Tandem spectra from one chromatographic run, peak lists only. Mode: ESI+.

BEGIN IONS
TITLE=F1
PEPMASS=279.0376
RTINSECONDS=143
105.0087 5
120.0589 5
135.0206 5
163.0203 7
177.0000 36
178.0043 15
191.0150 12
192.0207 6
192.9947 5
204.9968 15
208.0200 100
209.0255 14
220.9947 17
221.1492 10
223.0456 5
236.0170 28
251.0407 49
252.0431 8
END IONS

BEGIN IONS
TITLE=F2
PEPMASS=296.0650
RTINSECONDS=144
163.0192 2
176.9995 13
178.0050 4
191.0164 4
193.0312 3
204.0115 3
204.9959 4
208.0200 46
209.0237 4
220.9921 8
221.0278 3
223.0440 5
236.0167 30
237.0197 3
251.0408 100
252.0449 12
279.0388 3
END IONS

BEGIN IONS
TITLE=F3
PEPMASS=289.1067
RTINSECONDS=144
130.0427 5
146.0395 8
155.0515 5
156.0603 9
168.0609 22
169.0664 5
170.0772 100
171.0798 11
180.0624 27
182.0778 12
188.0516 6
198.0737 10
208.0581 8
210.0745 14
212.0531 5
216.0856 35
226.0697 10
272.0781 7
END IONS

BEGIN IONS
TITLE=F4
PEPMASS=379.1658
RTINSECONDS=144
70.0351 14
112.0514 16
130.0432 4
136.0395 100
137.0408 5
144.0591 2
166.0677 5
178.0540 5
188.0529 3
202.0004 2
224.1124 3
228.9997 3
235.0083 3
248.1028 2
257.0564 2
268.0917 17
284.9911 3
285.0862 5
END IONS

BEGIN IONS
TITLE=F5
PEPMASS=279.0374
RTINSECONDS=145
135.0224 5
150.0096 5
163.0187 7
176.9996 45
178.0043 11
191.0157 5
192.9984 5
193.0317 4
204.9971 9
208.0199 100
209.0224 13
219.0138 3
220.9937 15
223.0417 5
236.0179 32
237.0202 4
251.0412 43
252.0416 4
END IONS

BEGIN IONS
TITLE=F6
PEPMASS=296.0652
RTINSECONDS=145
176.9994 13
178.0057 3
191.0164 4
193.0317 4
204.0128 4
204.9971 4
208.0202 43
209.0232 4
220.9922 5
221.0273 2
223.0448 4
236.0169 28
237.0210 3
251.0411 100
252.0443 10
279.0372 2
END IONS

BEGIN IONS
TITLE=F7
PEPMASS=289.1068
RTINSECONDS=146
130.0429 6
146.0388 7
155.0509 4
156.0602 9
168.0612 14
170.0772 100
171.0815 9
180.0628 24
181.0669 4
182.0777 9
188.0522 5
198.0741 8
208.0589 4
210.0752 13
212.0551 4
216.0855 27
226.0702 10
272.0785 7
END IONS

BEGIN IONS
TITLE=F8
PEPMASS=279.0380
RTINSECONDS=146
135.0231 3
150.0106 4
163.0186 5
175.9918 4
176.9993 47
178.0047 6
191.0160 6
193.0315 4
204.9961 9
208.0198 100
209.0231 11
220.9925 21
221.0291 3
223.0437 5
236.0169 33
237.0187 3
251.0403 49
252.0444 4
END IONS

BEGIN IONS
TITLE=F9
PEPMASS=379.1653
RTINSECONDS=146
70.0358 15
85.0037 3
86.0693 5
112.0520 19
120.0583 7
136.0398 100
166.0687 6
169.0815 3
172.0555 4
200.1108 3
215.0817 3
235.0084 7
251.0450 3
267.0781 3
268.0906 16
285.0883 4
323.1821 3
377.1346 4
END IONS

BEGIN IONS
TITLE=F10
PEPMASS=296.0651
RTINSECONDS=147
163.0184 2
176.9995 14
178.0053 4
191.0160 4
193.0316 3
204.0119 4
204.9963 5
208.0199 50
209.0232 5
220.9926 7
221.0284 2
223.0450 5
236.0168 30
237.0202 3
251.0408 100
252.0443 11
279.0368 3
END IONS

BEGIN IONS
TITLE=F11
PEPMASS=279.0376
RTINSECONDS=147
150.0104 4
163.0182 6
164.0268 3
175.9921 5
176.9993 56
178.0060 11
179.0120 3
191.0162 7
192.0219 4
193.0303 4
204.9965 12
208.0198 100
209.0233 10
220.9918 22
223.0438 3
236.0164 29
251.0407 41
252.0448 5
END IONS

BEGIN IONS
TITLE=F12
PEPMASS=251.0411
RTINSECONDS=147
91.0276 7
105.0446 9
121.0039 14
137.0037 10
149.0013 13
151.0162 7
164.9992 12
175.9924 8
176.9999 93
178.0056 11
179.0138 10
204.9953 17
208.0196 100
209.0224 15
220.9914 60
235.0091 19
236.0163 10
251.0401 20
END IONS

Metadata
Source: Polyozellus atrolazulins
Mass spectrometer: impact HD
Study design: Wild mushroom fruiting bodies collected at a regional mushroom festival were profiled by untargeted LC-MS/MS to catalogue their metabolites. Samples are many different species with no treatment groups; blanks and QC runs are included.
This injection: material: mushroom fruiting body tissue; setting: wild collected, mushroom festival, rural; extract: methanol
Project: Mount Pisgah Mushrooms 2019 Samples
